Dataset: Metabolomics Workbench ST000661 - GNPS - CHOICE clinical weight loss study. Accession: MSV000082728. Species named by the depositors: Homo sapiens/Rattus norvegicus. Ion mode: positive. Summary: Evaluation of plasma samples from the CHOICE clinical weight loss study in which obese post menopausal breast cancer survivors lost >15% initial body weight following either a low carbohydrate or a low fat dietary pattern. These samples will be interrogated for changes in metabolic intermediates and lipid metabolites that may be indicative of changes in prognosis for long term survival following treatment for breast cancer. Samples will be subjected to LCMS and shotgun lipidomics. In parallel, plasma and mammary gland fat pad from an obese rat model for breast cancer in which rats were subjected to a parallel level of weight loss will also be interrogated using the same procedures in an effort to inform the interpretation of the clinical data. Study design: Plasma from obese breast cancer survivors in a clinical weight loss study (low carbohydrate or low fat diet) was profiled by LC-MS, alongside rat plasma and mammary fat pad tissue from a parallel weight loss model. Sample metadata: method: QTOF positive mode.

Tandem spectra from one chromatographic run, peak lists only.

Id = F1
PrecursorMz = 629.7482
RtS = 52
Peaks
89.0610 -> I=53
117.0977 -> I=33
121.0636 -> I=23
133.0859 -> I=89
133.0947 -> I=47
175.0938 -> I=27
177.1107 -> I=41
233.1854 -> I=23
243.1484 -> I=16
265.1628 -> I=117
277.2131 -> I=51
353.2162 -> I=19
397.2538 -> I=92
586.7034 -> I=25
611.4070 -> I=51
624.0696 -> I=218
629.7490 -> I=999

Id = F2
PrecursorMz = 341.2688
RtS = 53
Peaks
105.0698 -> I=120
115.0528 -> I=84
127.0818 -> I=132
133.0800 -> I=90
152.0584 -> I=192
160.0429 -> I=148
181.1271 -> I=210
214.9555 -> I=331
239.1298 -> I=121
240.1324 -> I=362
253.1646 -> I=186
281.2519 -> I=999
323.2631 -> I=140

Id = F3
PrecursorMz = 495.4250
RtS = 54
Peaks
59.0649 -> I=300
135.0391 -> I=14
195.0273 -> I=52
301.2194 -> I=43
333.1394 -> I=136
389.2001 -> I=25
402.3362 -> I=112
435.2846 -> I=104
437.3672 -> I=450
437.4068 -> I=78
453.1684 -> I=384
478.1704 -> I=109
486.8324 -> I=165
495.4261 -> I=999

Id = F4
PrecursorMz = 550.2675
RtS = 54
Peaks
239.0469 -> I=8
260.9933 -> I=14
337.0238 -> I=58
393.0851 -> I=133
449.1503 -> I=351
449.1783 -> I=21
494.2076 -> I=285
505.2071 -> I=9
548.5259 -> I=38
550.2706 -> I=999

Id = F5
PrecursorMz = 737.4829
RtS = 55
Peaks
133.0879 -> I=56
177.1116 -> I=43
177.1276 -> I=16
195.0480 -> I=43
232.9912 -> I=53
233.1913 -> I=19
233.2140 -> I=12
243.1725 -> I=19
277.2229 -> I=14
487.0907 -> I=9
487.1156 -> I=9
543.1569 -> I=19
543.1766 -> I=19
672.9139 -> I=32
677.4406 -> I=159
719.4201 -> I=33
728.9650 -> I=77
737.4850 -> I=999

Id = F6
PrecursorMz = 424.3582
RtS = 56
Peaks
56.9648 -> I=35
69.0745 -> I=29
134.9775 -> I=101
149.0196 -> I=21
175.0143 -> I=130
195.0376 -> I=192
230.2439 -> I=305
295.0287 -> I=233
323.1919 -> I=42
351.0964 -> I=835
364.2216 -> I=44
383.1762 -> I=23
407.1549 -> I=999
407.3308 -> I=23
424.3607 -> I=95

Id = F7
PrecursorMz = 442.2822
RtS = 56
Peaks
120.1028 -> I=79
341.1247 -> I=60
362.3250 -> I=999
401.1100 -> I=81
442.2828 -> I=554

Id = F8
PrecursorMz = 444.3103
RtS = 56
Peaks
119.0510 -> I=74
136.0786 -> I=491
147.1164 -> I=62
165.0533 -> I=417
182.0803 -> I=579
250.2255 -> I=54
263.2399 -> I=28
364.3387 -> I=194
398.3011 -> I=305
403.1367 -> I=34
444.3101 -> I=999

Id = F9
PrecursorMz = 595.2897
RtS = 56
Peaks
59.0637 -> I=42
59.0709 -> I=36
89.0688 -> I=35
187.1459 -> I=38
195.0388 -> I=36
253.0943 -> I=30
289.0653 -> I=8
401.1937 -> I=193
453.0788 -> I=20
493.1161 -> I=42
537.2905 -> I=33
539.2316 -> I=159
565.1454 -> I=56
565.1735 -> I=11
576.9717 -> I=11
593.4156 -> I=148
595.2922 -> I=999

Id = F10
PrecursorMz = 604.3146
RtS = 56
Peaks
100.1118 -> I=263
100.1327 -> I=19
195.0381 -> I=68
205.1599 -> I=28
487.0952 -> I=150
488.1008 -> I=161
492.0594 -> I=22
529.2307 -> I=22
547.1138 -> I=114
548.1191 -> I=864
548.2478 -> I=91
586.3870 -> I=47
604.3124 -> I=999

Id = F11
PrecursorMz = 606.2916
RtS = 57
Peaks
89.0555 -> I=144
100.1116 -> I=101
102.1260 -> I=410
142.0821 -> I=181
217.0216 -> I=336
218.0212 -> I=711
254.1918 -> I=81
449.1469 -> I=806
487.0991 -> I=672
528.1052 -> I=350
550.1222 -> I=238
588.3904 -> I=246
603.8559 -> I=125
606.2905 -> I=999

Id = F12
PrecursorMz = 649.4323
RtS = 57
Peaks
133.0884 -> I=21
147.0830 -> I=24
177.1150 -> I=58
195.0319 -> I=29
233.1886 -> I=37
277.2180 -> I=25
448.9957 -> I=58
449.1420 -> I=24
576.2061 -> I=216
589.1948 -> I=27
589.2924 -> I=21
589.3934 -> I=34
608.2043 -> I=28
613.4837 -> I=28
632.4019 -> I=85
640.9148 -> I=57
647.3095 -> I=22
649.4274 -> I=999
